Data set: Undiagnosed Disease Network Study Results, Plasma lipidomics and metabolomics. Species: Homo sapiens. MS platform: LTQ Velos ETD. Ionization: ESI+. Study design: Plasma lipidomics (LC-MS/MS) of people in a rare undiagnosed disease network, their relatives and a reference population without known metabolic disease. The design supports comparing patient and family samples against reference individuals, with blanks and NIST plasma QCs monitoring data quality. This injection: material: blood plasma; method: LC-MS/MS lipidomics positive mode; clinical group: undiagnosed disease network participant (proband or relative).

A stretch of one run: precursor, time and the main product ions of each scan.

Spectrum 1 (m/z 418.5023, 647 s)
98.9750:0.036
357.4409:0.025
376.4557:1.000
377.4590:0.290

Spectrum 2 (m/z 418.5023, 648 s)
358.3977:1.000
359.4062:0.150
376.3620:0.178
377.3840:0.033

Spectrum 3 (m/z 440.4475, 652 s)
319.1986:0.138
353.2519:0.186
354.9810:0.252
357.1373:0.154
358.1893:0.349
359.2486:0.302
380.1748:0.141
381.3115:0.367
382.3099:0.450
383.2419:0.166
397.1662:0.131
422.3005:0.549
423.3167:1.000
431.4461:0.130

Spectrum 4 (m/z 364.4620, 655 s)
209.1193:0.290
257.3028:0.137
276.3046:0.130
290.0800:0.256
305.1866:0.163
306.3250:0.179
308.3331:0.144
309.2614:0.188
321.3414:0.144
329.3462:0.226
333.2365:0.143
336.3560:0.154
346.2371:1.000
347.3474:0.591

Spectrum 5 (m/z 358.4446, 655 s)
128.9532:0.013
358.4449:1.000

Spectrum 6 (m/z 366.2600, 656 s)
116.0397:0.358
128.9531:1.000
164.9203:0.692
222.8763:0.331
234.9348:0.287
282.8591:0.264
331.3358:0.683
349.3468:0.979

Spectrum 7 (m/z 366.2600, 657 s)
151.1320:0.061
278.0869:0.076
279.1176:0.907
280.9301:0.111
282.2346:0.143
307.3827:0.198
309.3654:0.077
310.3548:0.065
322.0302:0.081
324.2874:0.061
325.3683:0.106
331.2713:0.318
348.2762:0.333
349.3291:1.000

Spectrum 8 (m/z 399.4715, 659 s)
199.0581:0.166
255.1232:0.054
273.2329:0.029
296.3566:0.097
299.1530:1.000
300.2652:0.078
311.3061:0.528
313.9550:0.033
317.1093:0.041
339.1606:0.029
353.4124:0.048
358.2585:0.075
381.2693:0.204
382.2402:0.055

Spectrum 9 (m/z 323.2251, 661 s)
179.0749:0.070
205.7832:0.074
223.1733:0.062
235.2337:0.145
239.1178:0.133
262.9340:0.215
265.2364:0.096
266.2550:0.104
281.1864:0.070
287.2125:0.143
291.3161:0.089
295.3127:0.071
305.3389:1.000
306.2185:0.156

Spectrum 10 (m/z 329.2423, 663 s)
183.1646:0.132
187.0575:0.180
197.1856:0.151
203.2491:0.131
247.0565:0.279
251.0811:0.421
253.0581:0.561
255.1750:0.203
283.2685:0.157
293.2364:0.136
310.3451:0.207
311.3082:1.000
312.1779:0.550
320.9750:0.135

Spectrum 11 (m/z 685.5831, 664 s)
128.9531:0.036
175.1485:0.040
208.1698:0.071
209.1775:0.067
210.1853:1.000
225.1966:0.053
226.1798:0.112
227.2118:0.462
228.1955:0.061
417.3449:0.040
418.3313:0.041
419.3631:0.084
420.3489:0.058
437.3736:0.250

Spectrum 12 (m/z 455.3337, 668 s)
352.3825:0.330
367.2183:0.219
370.1629:0.635
371.2547:1.000
373.0927:0.372
374.0645:0.165
395.1234:0.492
396.0917:0.271
397.0826:0.537
397.9290:0.147
413.1541:0.157
437.3567:0.991
438.3203:0.295
446.8812:0.173

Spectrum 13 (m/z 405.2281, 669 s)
265.3093:0.156
318.1715:0.123
319.9131:0.366
320.9958:0.302
322.9668:0.419
343.2216:0.122
345.1424:0.581
346.0916:0.115
347.0389:0.251
349.3633:0.141
370.4313:0.149
382.7318:0.120
386.6682:0.127
387.3528:1.000

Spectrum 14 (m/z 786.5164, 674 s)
184.0324:0.847
546.4468:0.395
619.2958:0.203
701.2416:1.000
702.3389:0.258
704.1736:0.346
705.1626:0.270
726.1343:0.308
727.2731:0.327
728.4465:0.241
729.2457:0.138
744.3033:0.177
769.5972:0.192
777.9805:0.127

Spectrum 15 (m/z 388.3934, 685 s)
248.2993:0.055
296.3567:0.953
303.0988:0.506
304.0158:0.132
306.1310:0.130
314.1390:0.047
328.1573:0.087
330.1963:0.132
331.1244:0.108
342.4137:0.087
344.1695:0.077
346.2391:0.072
370.3362:0.597
371.3062:1.000

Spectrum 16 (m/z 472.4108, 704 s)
372.2661:0.224
386.9308:1.000
388.0563:0.381
390.9073:0.227
409.0658:0.168
412.1310:0.288
414.2337:0.737
415.2282:0.478
416.3062:0.240
417.3905:0.421
429.0696:0.157
436.6596:0.161
454.2509:0.993
455.3241:0.953

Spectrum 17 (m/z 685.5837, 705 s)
98.0975:0.029
128.9532:0.065
159.0923:0.028
172.1451:0.036
210.1853:1.000
224.7523:0.030
227.2116:0.380
354.1535:0.037
356.0482:0.036
436.9382:0.034
437.3748:0.075

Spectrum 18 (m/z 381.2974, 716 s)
109.1468:0.114
204.9948:0.187
239.1405:0.126
265.1816:0.129
269.1053:0.179
289.2685:0.117
307.2593:0.142
321.2507:0.549
322.2208:0.164
323.2502:0.113
335.2885:0.260
345.2979:0.311
363.2618:1.000
364.3697:0.333

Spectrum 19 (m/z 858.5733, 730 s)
559.1957:0.259
577.4504:0.278
578.3728:0.265
758.7003:0.227
772.9356:1.000
773.8173:0.869
776.8395:0.873
784.4383:0.256
797.2469:0.276
798.4989:0.634
799.4432:0.606
800.5051:0.653
840.3959:0.540
849.8420:0.319

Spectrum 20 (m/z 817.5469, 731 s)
219.1357:0.107
575.4449:0.043
576.2724:0.906
631.4161:0.097
632.3325:1.000
687.4127:0.020
688.3826:0.204

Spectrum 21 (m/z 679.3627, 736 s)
419.2994:0.183
515.0515:0.155
588.7542:0.141
594.0053:0.562
594.7195:0.224
597.0210:1.000
619.2875:0.479
621.1553:0.299
623.3828:0.239
633.6096:0.120
635.0361:0.236
661.0630:0.457
661.7953:0.194
662.5462:0.675

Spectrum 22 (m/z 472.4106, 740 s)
188.0629:0.224
285.2891:0.251
311.2615:0.165
386.9204:1.000
388.0021:0.694
391.0200:0.271
411.9445:0.271
414.2595:0.319
414.9690:0.322
417.1547:0.196
437.3551:0.380
454.4525:0.614
455.3538:0.834
463.8791:0.225

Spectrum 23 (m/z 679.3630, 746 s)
184.0623:0.258
383.1264:0.194
489.2144:0.225
593.9265:0.674
594.9156:0.672
597.0715:1.000
619.2521:0.580
620.9681:0.218
621.5741:0.244
634.9554:0.327
641.0592:0.170
643.5070:0.169
661.2030:0.510
662.3171:0.747

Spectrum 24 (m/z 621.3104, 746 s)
159.0806:0.071
184.0734:1.000
213.1635:0.087
215.1432:0.234
223.0521:0.294
243.1744:0.066
271.2058:0.426
279.1147:0.380
335.1772:0.288
433.1543:0.230
453.1226:0.325
509.1855:0.745
565.2496:0.092
621.3111:0.870

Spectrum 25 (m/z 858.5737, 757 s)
422.3120:0.074
496.3170:0.070
511.1909:0.069
612.5112:0.067
720.6515:1.000
772.7805:0.148
773.8143:0.280
776.4797:0.367
777.1934:0.142
798.4471:0.192
799.4100:0.179
800.7489:0.215
814.1572:0.150
840.6649:0.227

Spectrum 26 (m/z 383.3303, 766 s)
157.1543:0.083
211.2649:0.158
239.3024:0.135
271.2225:0.100
295.2046:0.084
301.1124:0.259
309.2496:0.084
323.1905:0.432
324.9249:0.326
325.7650:0.092
341.2989:0.083
351.3742:0.092
365.3255:1.000
366.4168:0.160

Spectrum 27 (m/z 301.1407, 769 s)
122.9841:0.127
139.9350:0.162
167.0572:0.207
171.0266:0.214
191.1312:0.102
197.1033:0.174
213.1162:0.263
218.9914:0.354
229.2792:0.310
243.1715:0.194
245.2137:0.469
259.2086:0.401
283.2754:1.000
284.2641:0.609

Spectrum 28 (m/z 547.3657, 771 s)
184.1106:0.071
210.2224:0.073
262.3132:0.065
419.2501:0.283
461.9360:0.090
463.0290:0.192
465.0818:0.136
487.2993:0.301
489.0406:0.152
511.6133:0.091
517.5676:0.103
528.5734:0.266
529.6273:1.000
530.4445:0.471

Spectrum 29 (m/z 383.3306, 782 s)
239.2027:0.131
243.0789:0.100
247.2497:0.198
253.2422:0.096
269.1624:0.086
271.2018:0.181
287.2331:0.112
295.2756:0.103
300.9780:0.176
323.2422:0.300
325.1617:0.076
355.2039:0.091
365.2436:1.000
366.2787:0.173

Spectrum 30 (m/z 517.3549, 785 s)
288.9440:0.217
403.3530:0.246
431.8709:0.359
432.8964:0.510
434.9251:0.509
435.8594:0.299
452.9784:0.204
457.0744:0.625
459.1535:0.710
473.0340:0.217
481.0794:0.294
498.7798:0.322
499.4287:1.000
500.3315:0.349
